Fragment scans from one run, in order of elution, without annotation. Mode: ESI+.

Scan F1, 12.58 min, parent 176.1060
mass/charge,RA
82.0532,55
93.0453,41
94.0531,136
95.0609,31
96.0450,15
108.0687,44
109.0401,25
120.0560,12
134.0715,442
135.0793,999
136.0745,11
136.0868,10
153.0898,36
161.0824,15
176.1059,408

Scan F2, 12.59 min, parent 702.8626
mass/charge,RA
90.9773,409
158.9643,610
226.9518,999
294.9386,51
362.9273,188
430.9150,45
634.4450,58

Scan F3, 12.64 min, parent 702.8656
mass/charge,RA
90.9773,375
158.9644,545
226.9518,999
294.9395,68
362.9266,189
430.9135,54
634.4428,55

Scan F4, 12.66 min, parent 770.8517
mass/charge,RA
89.9902,11
90.9773,325
158.9643,493
226.9193,16
226.9310,14
226.9518,999
294.9387,72
309.3474,12
362.9271,238
430.9144,92
534.0607,11
634.4460,52
744.0642,11

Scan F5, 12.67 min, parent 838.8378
mass/charge,RA
90.9773,290
91.9210,12
117.0305,11
132.1769,11
158.9644,447
165.0909,16
166.0953,11
208.0046,12
226.9518,999
287.7490,11
294.9382,59
362.9271,228
430.9140,195
498.8994,16
634.4445,52

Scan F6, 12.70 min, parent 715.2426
mass/charge,RA
90.9771,18
124.1512,12
142.9388,140
164.9208,999
232.9082,515
232.9324,14
300.8960,73
579.2657,13
579.5162,68
634.6313,10
647.2606,26
647.5230,14

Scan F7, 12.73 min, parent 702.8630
mass/charge,RA
90.9773,394
158.9644,548
226.9518,999
294.9389,61
362.9264,188
430.9148,39
634.4475,40
635.4507,14

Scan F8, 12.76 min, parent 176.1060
mass/charge,RA
82.0533,54
93.0454,48
94.0532,147
95.0610,33
96.0452,15
108.0688,42
109.0401,25
120.0561,13
134.0716,466
135.0794,999
136.0746,23
136.0869,12
149.0826,12
153.0899,36
161.0825,15
176.1060,378

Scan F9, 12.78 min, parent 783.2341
mass/charge,RA
90.9773,87
91.9215,17
142.9388,131
158.9641,52
164.9005,14
164.9209,999
226.9524,39
232.9083,645
300.8958,122
368.8845,24
511.2864,13
579.2708,13
647.2598,27

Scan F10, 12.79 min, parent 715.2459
mass/charge,RA
90.9771,14
142.9389,144
158.9648,14
164.9208,999
232.8844,12
232.9082,520
232.9318,13
300.8957,75
309.3651,11
647.2556,17

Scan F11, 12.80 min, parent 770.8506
mass/charge,RA
90.9773,378
91.9229,14
133.8963,12
158.9644,476
226.9519,999
278.7379,11
294.9381,55
362.9272,240
430.9140,105
634.4437,68
634.5400,11

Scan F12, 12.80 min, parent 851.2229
mass/charge,RA
90.9776,72
91.9239,17
100.8639,13
108.0055,13
142.9387,105
158.9647,45
164.9209,999
192.8198,16
226.9521,59
232.8844,17
232.9084,750
232.9323,18
299.1574,17
300.8960,316
310.8248,18
315.3102,13
358.3627,14
368.8830,106
436.8729,31
539.8776,14
554.5012,15
582.0383,15
635.8917,18
647.2591,73
838.4100,16

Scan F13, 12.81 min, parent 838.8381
mass/charge,RA
90.9773,290
106.9778,12
109.1232,13
119.9059,14
158.9643,486
165.0914,21
167.9420,14
221.0485,15
226.9518,999
294.9396,51
362.9267,267
409.1825,15
430.9143,188
498.9017,18
586.2391,15
634.4421,59
635.4538,18
740.2756,16

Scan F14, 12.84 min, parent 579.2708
mass/charge,RA
91.9215,11
142.9390,168
164.9209,999
511.2882,18

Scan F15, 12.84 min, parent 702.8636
mass/charge,RA
90.9773,418
158.9643,527
226.9518,999
294.9389,75
362.9265,210
430.9135,29
634.4525,53
634.5449,13

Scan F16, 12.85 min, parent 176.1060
mass/charge,RA
82.0533,53
93.0454,38
94.0532,139
95.0610,32
96.0450,13
108.0687,46
109.0402,26
120.0560,14
130.0867,11
134.0716,445
135.0794,999
136.0746,14
153.0898,36
161.0826,13
176.1060,403

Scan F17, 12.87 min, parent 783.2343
mass/charge,RA
90.9773,81
142.9390,104
158.9645,55
164.9208,999
226.9531,36
232.9083,601
232.9325,17
300.8958,120
368.8836,30
511.2841,12
579.2689,12
647.2539,27

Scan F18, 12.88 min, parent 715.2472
mass/charge,RA
90.9773,15
142.9389,144
164.9209,999
232.8839,11
232.9083,474
232.9319,14
300.8958,72
511.2839,12
647.2576,22

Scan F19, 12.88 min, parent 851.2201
mass/charge,RA
90.9773,69
142.9389,121
158.9642,50
164.9208,999
177.8167,11
226.9520,48
232.8840,13
232.9082,683
232.9326,14
258.7365,10
300.8959,309
321.1949,14
330.8775,10
338.0417,10
368.8823,107
436.8694,28
511.2760,13
550.2849,12
604.0220,14
647.2562,43
684.9662,12
804.8412,13

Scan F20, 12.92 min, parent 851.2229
mass/charge,RA
88.9838,12
90.9774,72
91.9218,23
121.1014,12
142.9390,118
158.9643,76
164.9002,19
164.9208,999
226.9515,57
232.8841,24
232.9082,817
232.9319,30
300.8957,318
300.9294,20
334.2181,13
368.8832,106
436.8732,37
579.2670,19
647.2580,70

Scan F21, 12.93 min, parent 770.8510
mass/charge,RA
90.9773,335
91.9206,16
91.9256,18
158.9644,479
220.8386,10
226.9518,999
294.9396,51
362.9269,234
430.9142,92
634.4504,55

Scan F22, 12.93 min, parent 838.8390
mass/charge,RA
90.9773,292
117.9960,14
158.9643,440
226.9518,999
294.9395,55
362.9269,293
430.9146,205
634.4437,43
640.9419,15
791.8621,17

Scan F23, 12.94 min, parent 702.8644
mass/charge,RA
90.9773,392
158.9643,519
226.9518,999
294.9390,47
362.9264,181
430.9144,42
634.4450,50

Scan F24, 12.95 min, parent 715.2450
mass/charge,RA
90.9772,20
142.9389,164
164.9208,999
232.8840,12
232.9083,509
232.9325,14
300.8960,73
647.2557,16

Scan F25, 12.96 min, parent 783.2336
mass/charge,RA
90.9773,80
91.9235,18
142.9389,162
158.9644,69
164.9208,999
226.9520,46
232.8842,24
232.9082,691
232.9321,19
296.2081,11
300.8956,148
368.8833,22
511.2808,12
647.2623,21
679.2532,13

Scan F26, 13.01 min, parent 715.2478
mass/charge,RA
90.9774,24
91.9199,15
91.9253,17
109.1016,13
142.9387,166
164.9209,999
232.8841,14
232.9082,561
232.9324,14
300.8955,75
511.2832,18
647.2517,10

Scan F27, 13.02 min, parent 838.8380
mass/charge,RA
90.9773,293
91.9212,10
158.9644,455
226.9519,999
294.9384,51
299.2596,10
362.9269,245
430.9144,179
457.5317,10
498.9001,16
634.4428,39

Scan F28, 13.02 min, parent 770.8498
mass/charge,RA
90.9773,369
91.9216,12
158.9644,490
226.9519,999
294.9397,55
362.9266,237
362.9723,11
430.9144,107
634.4416,35

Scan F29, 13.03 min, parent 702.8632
mass/charge,RA
90.9773,406
158.9644,555
226.9518,999
294.9398,58
362.9267,223
430.9136,49
634.4440,30

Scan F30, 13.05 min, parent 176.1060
mass/charge,RA
82.0533,47
93.0454,41
94.0532,150
95.0610,30
96.0450,14
108.0687,43
109.0402,24
120.0561,12
134.0716,456
135.0794,999
136.0746,14
136.0870,14
153.0899,36
161.0825,12
176.1059,399

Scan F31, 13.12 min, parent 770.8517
mass/charge,RA
90.9773,340
158.9643,493
226.9518,999
294.9397,56
362.9267,209
430.9135,100
634.4418,27

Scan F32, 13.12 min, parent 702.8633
mass/charge,RA
90.9773,357
158.9644,492
226.9518,999
294.9390,61
362.9267,177
430.9142,50
634.4458,24

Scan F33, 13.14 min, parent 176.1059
mass/charge,RA
82.0532,60
93.0453,44
94.0532,165
95.0609,37
96.0450,14
108.0687,43
109.0401,23
120.0560,13
130.0865,12
134.0715,478
135.0793,999
136.0746,13
136.0869,12
153.0898,37
161.0825,13
176.1058,380

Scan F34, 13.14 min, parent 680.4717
mass/charge,RA
327.0785,132
339.2517,19
340.2549,13
383.1411,293
439.2037,543
495.2664,999
551.3292,524
607.3918,500
663.4545,318

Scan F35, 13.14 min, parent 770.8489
mass/charge,RA
90.9773,348
158.9643,500
226.9518,999
294.9399,55
362.9265,207
430.9136,94
634.4414,26

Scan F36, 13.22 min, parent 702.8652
mass/charge,RA
90.9773,426
158.9644,541
226.9518,999
294.9396,58
362.9268,193
430.9140,44
634.4425,18

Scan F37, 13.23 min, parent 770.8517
mass/charge,RA
90.9773,327
91.9230,12
158.9644,481
226.9518,999
294.9383,49
362.9268,205
430.9146,94
634.4406,19

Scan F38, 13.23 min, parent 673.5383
mass/charge,RA
99.0442,13
209.1150,105
226.9523,28
249.1482,26
287.2481,14
335.2772,13
487.4117,123
573.4525,55
673.5391,999

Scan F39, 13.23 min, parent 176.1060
mass/charge,RA
82.0532,55
93.0453,41
94.0531,147
95.0609,31
96.0450,13
108.0687,45
109.0401,24
120.0560,13
130.0866,12
134.0715,456
135.0793,999
136.0745,14
136.0868,11
153.0898,34
161.0823,14
176.1058,398

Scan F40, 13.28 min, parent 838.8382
mass/charge,RA
90.9773,283
158.9643,450
226.9518,999
294.9396,56
362.9265,269
430.9144,190
498.8997,25

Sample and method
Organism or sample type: Mus musculus
Mass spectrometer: Q Exactive
Study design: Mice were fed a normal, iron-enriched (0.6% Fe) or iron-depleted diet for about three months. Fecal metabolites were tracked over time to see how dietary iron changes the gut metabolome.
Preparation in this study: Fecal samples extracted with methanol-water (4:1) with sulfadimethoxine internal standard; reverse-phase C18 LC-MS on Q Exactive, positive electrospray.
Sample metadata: method: C18 reverse phase, positive ESI, Q Exactive; treatment: normal chow diet (control); extract: methanol-water (4:1); health: healthy; time: day 96; material: feces
Study: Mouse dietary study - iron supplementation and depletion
